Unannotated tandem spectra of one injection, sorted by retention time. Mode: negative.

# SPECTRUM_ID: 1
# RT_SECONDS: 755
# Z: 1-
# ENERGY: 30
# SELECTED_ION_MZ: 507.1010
MZ        Int.
===================
61.9884   0.259
67.9677   0.149
67.9717   0.074
78.9590   0.111
96.9599   0.057
132.1600  0.029
211.0367  0.049
219.0251  0.041
223.0368  0.077
239.0322  0.135
243.0421  0.304
247.0199  0.042
257.0401  0.046
259.0381  0.122
263.0481  0.225
267.0262  0.392
283.0549  0.068
287.0321  0.834
307.0384  0.634
327.0449  0.532
328.0497  0.037
347.0510  0.420
367.0572  0.627
367.0997  0.052
368.0621  0.057
387.0634  0.734
388.0663  0.059
407.0706  0.350
421.2726  0.068
427.0768  0.318
447.0819  0.231
467.0880  0.098
487.0931  0.135
489.2777  0.040
507.1006  1.000

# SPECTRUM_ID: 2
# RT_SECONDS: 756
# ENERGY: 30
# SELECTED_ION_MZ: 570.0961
MZ        Int.
===================
61.9883   1.000
68.0959   0.178
68.0998   0.337
83.8715   0.094
253.2188  0.090
381.9822  0.086
507.1003  0.196

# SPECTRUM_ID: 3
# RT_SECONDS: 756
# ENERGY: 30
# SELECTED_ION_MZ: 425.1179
MZ        Int.
===================
59.0138   0.138
233.1909  0.151
271.0404  0.135
297.2434  0.231
363.2895  0.246
381.3020  0.541
407.2809  1.000
425.1207  0.215

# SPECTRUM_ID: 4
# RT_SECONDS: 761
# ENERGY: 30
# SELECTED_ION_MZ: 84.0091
MZ        Int.
===================
70.4998   1.000

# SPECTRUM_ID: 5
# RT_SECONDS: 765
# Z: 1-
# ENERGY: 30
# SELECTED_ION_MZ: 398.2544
MZ        Int.
===================
61.9882   0.312
67.9892   0.477
67.9932   0.120
76.0226   0.242
84.0090   1.000
312.7152  0.091
313.2411  0.121

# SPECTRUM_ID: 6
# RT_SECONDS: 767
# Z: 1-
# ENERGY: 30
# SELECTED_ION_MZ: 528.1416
MZ        Int.
===================
61.9883   1.000
75.0219   0.068
77.0039   0.078
84.0090   0.373
96.9598   0.167
109.0951  0.073
163.8188  0.071
295.2290  0.095

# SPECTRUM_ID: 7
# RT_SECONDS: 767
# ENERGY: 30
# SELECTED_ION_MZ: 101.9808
MZ        Int.
===================
64.2610   0.894
87.5259   1.000
97.4396   0.811

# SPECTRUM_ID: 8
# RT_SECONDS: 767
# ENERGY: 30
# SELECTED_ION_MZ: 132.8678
MZ        Int.
===================
53.6124   0.190
68.4395   1.000
73.8453   0.242
84.7253   0.214
97.4411   0.451
132.8672  0.251

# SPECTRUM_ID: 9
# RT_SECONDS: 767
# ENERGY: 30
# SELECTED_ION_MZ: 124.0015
MZ        Int.
===================
57.1487   0.182
76.4357   0.186
86.5214   0.231
87.1572   0.210
96.5084   0.178
97.4347   0.311
97.4417   1.000
104.4392  0.194

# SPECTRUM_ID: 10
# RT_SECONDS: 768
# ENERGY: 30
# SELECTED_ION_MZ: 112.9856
MZ        Int.
===================
50.3397   0.189
64.5096   0.222
68.1155   1.000
68.1195   0.413
88.5637   0.185
97.4401   0.688
97.7797   0.200

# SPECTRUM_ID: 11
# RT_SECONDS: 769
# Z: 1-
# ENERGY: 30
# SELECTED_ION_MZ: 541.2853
MZ        Int.
===================
79.9572   0.234
136.0527  0.049
149.0607  0.079
165.0555  0.024
229.0172  0.227
461.3249  0.057
502.7340  0.016
523.3616  0.036
541.2840  1.000

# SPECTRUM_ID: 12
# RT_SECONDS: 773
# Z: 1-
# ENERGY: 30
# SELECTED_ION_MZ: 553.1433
MZ        Int.
===================
78.9587   0.086
79.9574   0.059
96.9597   0.117
145.0618  0.063
184.1128  0.062
307.0759  0.075
329.0588  0.167
387.0999  0.414
407.1033  0.089
455.8717  0.064
473.3639  0.071
494.3607  0.278
518.2343  0.058
553.1437  1.000

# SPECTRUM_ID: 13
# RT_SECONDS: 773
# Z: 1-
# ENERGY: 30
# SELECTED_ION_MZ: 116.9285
MZ        Int.
===================
52.1566   0.157
62.0786   0.138
66.2301   0.127
67.8052   1.000
88.4960   0.128
97.4392   0.733

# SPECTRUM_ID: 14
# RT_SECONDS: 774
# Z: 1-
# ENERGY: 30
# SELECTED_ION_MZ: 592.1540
MZ        Int.
===================
61.9883   0.819
78.9590   0.090
84.0091   1.000
117.0149  0.043
130.8394  0.052
237.2345  0.048
313.9408  0.059
347.0930  0.058
387.1009  0.086
483.8423  0.050
554.1645  0.045
573.9967  0.051

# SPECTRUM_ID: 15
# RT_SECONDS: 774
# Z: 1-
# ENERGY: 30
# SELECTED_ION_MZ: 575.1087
MZ        Int.
===================
53.0394   0.386
409.0649  0.448
429.0657  0.383
449.0755  0.879
575.1100  1.000

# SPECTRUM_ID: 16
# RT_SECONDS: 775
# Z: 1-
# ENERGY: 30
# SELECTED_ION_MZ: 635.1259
MZ        Int.
===================
50.0470   0.054
66.0408   0.058
279.0444  0.066
291.0429  0.092
307.0375  0.103
311.0500  0.213
327.0440  0.057
331.0564  0.175
335.0310  0.245
351.0616  0.157
355.0386  0.450
367.0569  0.058
371.0690  0.076
375.0032  0.063
375.0451  0.397
376.0518  0.061
395.0513  0.380
415.0559  0.295
416.0617  0.065
435.0626  0.359
455.0706  0.220
475.0761  0.355
495.0808  0.337
496.4199  0.049
501.3067  0.064
515.0892  0.209
535.0949  0.276
555.1006  0.202
575.1035  0.081
615.1222  0.196
635.1252  1.000

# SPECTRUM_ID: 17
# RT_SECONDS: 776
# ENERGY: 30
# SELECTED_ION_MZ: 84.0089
MZ        Int.
===================
55.8276   0.577
57.0648   0.565
70.4974   1.000

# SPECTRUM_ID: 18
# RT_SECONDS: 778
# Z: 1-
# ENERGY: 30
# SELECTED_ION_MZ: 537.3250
MZ        Int.
===================
59.7021   0.013
59.7055   0.053
67.8689   0.016
309.2803  0.010
537.3256  1.000

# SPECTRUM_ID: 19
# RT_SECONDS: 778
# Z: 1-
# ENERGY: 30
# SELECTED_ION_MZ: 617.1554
MZ        Int.
===================
58.9022   0.101
67.9762   0.714
117.1068  0.107
206.0371  0.113
271.2094  0.248
273.0334  0.194
293.0405  0.121
371.0878  0.116
373.0632  0.265
431.1055  0.500
451.1129  0.448
471.1199  0.107
535.3697  0.125
554.0190  0.116
617.1545  1.000

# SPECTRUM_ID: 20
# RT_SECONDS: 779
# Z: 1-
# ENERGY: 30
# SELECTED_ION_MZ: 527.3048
MZ        Int.
===================
79.9573   0.247
81.0701   0.024
84.0089   0.064
88.0630   0.020
107.1060  0.022
112.9855  0.097
145.0862  0.021
149.0606  0.094
165.0550  0.035
229.0168  0.176
318.8882  0.027
334.2808  0.023
391.2849  0.166
432.7426  0.026
459.2725  0.407
460.2768  0.031
527.3062  1.000

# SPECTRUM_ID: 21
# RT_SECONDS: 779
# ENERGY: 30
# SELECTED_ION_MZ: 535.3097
MZ        Int.
===================
59.4783   0.016
59.4816   0.055
96.9599   0.037
97.4414   0.015
133.8290  0.007
535.3099  1.000

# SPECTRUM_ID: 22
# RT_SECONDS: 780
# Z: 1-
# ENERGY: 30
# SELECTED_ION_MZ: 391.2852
MZ        Int.
===================
373.2748  0.007
391.2850  1.000

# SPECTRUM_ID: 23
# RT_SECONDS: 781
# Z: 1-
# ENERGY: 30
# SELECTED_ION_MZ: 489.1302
MZ        Int.
===================
61.9880   0.228
67.8861   0.794
67.8902   1.000
108.1299  0.227
164.0283  0.258
183.0782  0.308
313.3669  0.226
489.1309  0.383

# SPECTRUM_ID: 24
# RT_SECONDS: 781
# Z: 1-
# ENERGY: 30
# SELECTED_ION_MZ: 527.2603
MZ        Int.
===================
79.9574   1.000
80.9648   0.120
84.0087   0.142
102.8980  0.068
112.9850  0.240
149.0604  0.392
229.0176  0.710
321.8435  0.071
391.2845  0.364
459.2726  0.964
460.2768  0.079

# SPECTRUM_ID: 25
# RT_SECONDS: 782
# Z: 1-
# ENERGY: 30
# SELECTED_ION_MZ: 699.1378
MZ        Int.
===================
61.9884   0.215
78.9594   0.129
283.8444  0.101
335.0484  0.160
344.7408  0.115
355.0562  0.151
375.0597  0.161
382.3875  0.116
395.0731  0.143
399.0460  0.256
479.0684  0.309
499.0741  0.176
499.3074  0.113
519.0845  0.284
539.0832  0.196
627.5576  0.131
679.1255  0.158
699.1392  1.000

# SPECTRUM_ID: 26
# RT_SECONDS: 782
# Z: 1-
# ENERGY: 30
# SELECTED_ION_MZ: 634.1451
MZ        Int.
===================
61.9883   1.000

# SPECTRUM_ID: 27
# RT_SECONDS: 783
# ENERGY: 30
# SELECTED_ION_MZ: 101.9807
MZ        Int.
===================
51.4381   0.854
80.6439   0.931
87.6398   1.000

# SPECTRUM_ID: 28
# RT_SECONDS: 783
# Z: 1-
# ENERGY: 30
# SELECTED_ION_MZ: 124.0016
MZ        Int.
===================
50.1880   0.831
52.6850   0.870
61.0225   0.789
74.6828   0.844
87.9823   1.000

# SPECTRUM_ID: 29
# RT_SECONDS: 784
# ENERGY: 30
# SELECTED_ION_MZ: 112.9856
MZ        Int.
===================
52.1576   0.897
77.6103   0.849
84.0936   1.000

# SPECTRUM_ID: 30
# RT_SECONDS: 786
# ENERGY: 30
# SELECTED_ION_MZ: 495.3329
MZ        Int.
===================
55.0392   0.046
59.0138   0.054
61.9882   0.027
71.0138   0.034
96.9598   0.050
115.0403  0.086
136.9984  0.024
145.0509  0.047
273.1723  0.029
332.7146  0.030
451.3437  0.058
477.3255  0.090
495.3353  1.000

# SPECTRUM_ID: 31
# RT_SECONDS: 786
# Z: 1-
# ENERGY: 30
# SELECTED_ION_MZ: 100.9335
MZ        Int.
===================
64.1961   0.291
67.0163   0.254
68.7880   1.000
96.2973   0.328
97.4415   0.375

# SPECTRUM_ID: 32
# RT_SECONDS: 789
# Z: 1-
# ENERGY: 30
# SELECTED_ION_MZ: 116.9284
MZ        Int.
===================
62.6259   0.201
62.7500   0.213
63.4903   0.204
68.2566   0.374
68.2605   1.000
97.4371   0.472
111.7698  0.199

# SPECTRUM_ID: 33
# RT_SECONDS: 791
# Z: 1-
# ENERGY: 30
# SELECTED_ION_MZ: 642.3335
MZ        Int.
===================
61.9883   1.000
557.2913  0.025

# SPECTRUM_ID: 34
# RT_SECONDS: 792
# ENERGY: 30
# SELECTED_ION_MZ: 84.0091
MZ        Int.
===================
55.2855   0.088
67.8018   1.000

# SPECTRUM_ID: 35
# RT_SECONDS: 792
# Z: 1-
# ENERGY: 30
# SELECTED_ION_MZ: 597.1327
MZ        Int.
===================
52.8925   0.042
65.0045   0.053
66.9393   0.050
78.9585   0.043
79.9572   0.059
103.0402  0.223
178.1503  0.051
245.0229  0.091
247.0190  0.069
265.0296  0.152
267.0240  0.126
285.0349  0.092
287.0304  0.294
305.0405  0.073
307.0366  0.172
310.1668  0.047
331.0570  0.054
351.0664  0.084
371.0746  0.077
391.0750  0.094
409.8501  0.050
411.0808  0.070
431.0902  0.302
451.0957  0.710
451.1519  0.064
471.1031  1.000
472.1046  0.100
481.7691  0.054
491.1007  0.067
597.1349  0.410

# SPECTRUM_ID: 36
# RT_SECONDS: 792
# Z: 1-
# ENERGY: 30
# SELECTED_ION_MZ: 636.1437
MZ        Int.
===================
84.0090   1.000
451.0991  0.025

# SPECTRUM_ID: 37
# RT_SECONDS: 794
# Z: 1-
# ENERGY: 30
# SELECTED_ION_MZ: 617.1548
MZ        Int.
===================
68.0035   0.941
68.0075   0.342
77.8997   0.160
192.0500  0.160
226.0527  0.158
246.1262  0.194
474.3939  0.162
491.1222  0.178
535.1318  0.175
617.1522  1.000

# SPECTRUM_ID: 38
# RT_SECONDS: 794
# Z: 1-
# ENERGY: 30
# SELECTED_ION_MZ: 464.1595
MZ        Int.
===================
78.9589   0.044
79.9573   0.047
84.0090   1.000
93.9696   0.034
96.9598   0.471
149.0602  0.085
158.1395  0.044
196.0384  0.044
250.9627  0.041
254.0507  0.039
361.1340  0.157
379.1420  0.044

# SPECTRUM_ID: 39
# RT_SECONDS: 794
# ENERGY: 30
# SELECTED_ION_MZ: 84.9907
MZ        Int.
===================
67.8692   1.000

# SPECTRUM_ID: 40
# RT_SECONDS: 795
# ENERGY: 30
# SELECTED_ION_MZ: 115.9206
MZ        Int.
===================
52.6989   0.878
53.8423   1.000
59.8401   0.989

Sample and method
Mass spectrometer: Thermo Scientific Q Exactive Plus
